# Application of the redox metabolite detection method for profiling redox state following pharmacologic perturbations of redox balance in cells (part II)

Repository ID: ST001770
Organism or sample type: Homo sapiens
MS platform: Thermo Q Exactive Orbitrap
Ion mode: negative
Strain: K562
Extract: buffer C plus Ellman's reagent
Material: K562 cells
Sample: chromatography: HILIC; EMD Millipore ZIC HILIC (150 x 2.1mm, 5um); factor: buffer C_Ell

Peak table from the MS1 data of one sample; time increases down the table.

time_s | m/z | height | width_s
395 | 394.944 | 6.5e4 | 14
395 | 368.030 | 6.1e4 | 10
395 | 315.082 | 5.8e4 | 7
395 | 275.980 | 5.7e4 | 16
397 | 203.068 | 9.6e5 | 13
397 | 338.074 | 5.8e5 | 9
397 | 137.036 | 5.3e5 | 13
397 | 119.035 | 4.0e5 | 24
397 | 163.062 | 2.1e5 | 17
397 | 297.071 | 1.6e5 | 13
397 | 176.003 | 1.4e5 | 11
397 | 107.036 | 1.4e5 | 102
397 | 157.087 | 1.2e5 | 100
397 | 359.002 | 1.2e5 | 14
397 | 820.576 | 9.0e4 | 54
397 | 227.068 | 6.7e4 | 7
397 | 122.025 | 6.4e4 | 80
399 | 172.025 | 2.4e5 | 13
399 | 226.084 | 2.4e5 | 11
399 | 273.026 | 9.2e4 | 9
399 | 238.128 | 8.0e4 | 36
399 | 268.044 | 7.8e4 | 19
399 | 335.063 | 6.7e4 | 17
399 | 301.042 | 6.4e4 | 13
399 | 381.971 | 5.9e4 | 12
400 | 280.044 | 7.8e4 | 21
401 | 302.052 | 1.0e6 | 21
401 | 146.082 | 3.1e5 | 13
401 | 128.040 | 1.4e5 | 11
401 | 128.031 | 1.4e5 | 13
401 | 190.010 | 1.4e5 | 24
401 | 189.088 | 1.3e5 | 13
401 | 342.045 | 1.0e5 | 13
401 | 185.022 | 8.5e4 | 9
401 | 317.019 | 8.0e4 | 8
401 | 265.044 | 6.2e4 | 13
401 | 608.975 | 5.6e4 | 26
403 | 318.933 | 7.2e5 | 9
403 | 387.822 | 3.0e5 | 10
403 | 316.740 | 2.9e5 | 7
403 | 155.046 | 1.5e5 | 13
403 | 318.738 | 9.8e4 | 8
403 | 153.031 | 7.5e4 | 20
403 | 284.268 | 6.3e4 | 42
406 | 259.130 | 3.2e5 | 12
406 | 303.056 | 1.5e5 | 17
406 | 334.991 | 1.4e5 | 16
406 | 149.046 | 1.3e5 | 11
406 | 215.838 | 1.2e5 | 11
406 | 319.079 | 1.1e5 | 16
406 | 172.992 | 1.1e5 | 13
406 | 94.005 | 1.0e5 | 26
406 | 293.115 | 1.0e5 | 10
406 | 128.031 | 9.9e4 | 9
406 | 227.104 | 9.0e4 | 14
406 | 300.922 | 7.4e4 | 8
406 | 96.978 | 6.3e4 | 96
406 | 92.022 | 5.8e4 | 93
408 | 99.009 | 7.5e5 | 15
408 | 324.034 | 1.2e5 | 21
408 | 250.034 | 5.9e4 | 17
410 | 161.009 | 1.0e6 | 15
410 | 180.034 | 4.6e5 | 15
410 | 593.961 | 2.2e5 | 17
410 | 396.971 | 1.2e5 | 12
410 | 296.476 | 7.2e4 | 15
410 | 192.053 | 7.0e4 | 9
410 | 354.051 | 6.6e4 | 12
410 | 533.985 | 5.9e4 | 16
412 | 157.026 | 3.8e5 | 13
412 | 112.988 | 3.6e5 | 22
412 | 353.037 | 2.6e5 | 11
412 | 169.098 | 1.6e5 | 106
412 | 113.036 | 1.6e5 | 13
412 | 372.061 | 1.1e5 | 10
412 | 129.056 | 1.0e5 | 106
412 | 88.988 | 9.6e4 | 96
413 | 349.053 | 2.3e5 | 10
414 | 87.045 | 1.9e5 | 121
414 | 192.034 | 1.6e5 | 24
414 | 233.078 | 1.1e5 | 12
414 | 171.067 | 1.0e5 | 56
414 | 154.088 | 8.5e4 | 63
414 | 280.069 | 8.2e4 | 13
414 | 290.945 | 7.1e4 | 63
416 | 85.030 | 7.2e5 | 28
416 | 122.086 | 5.3e5 | 13
416 | 159.066 | 2.3e5 | 17
416 | 215.068 | 1.2e5 | 26
416 | 384.062 | 1.1e5 | 13
416 | 116.068 | 8.8e4 | 11
416 | 171.041 | 6.6e4 | 22
416 | 155.108 | 6.5e4 | 96
416 | 156.943 | 5.9e4 | 24
419 | 130.023 | 4.3e5 | 28
419 | 304.068 | 2.0e5 | 12
419 | 205.160 | 1.1e5 | 106
419 | 152.023 | 8.3e4 | 11
419 | 105.936 | 5.5e4 | 28
421 | 112.988 | 3.7e5 | 17
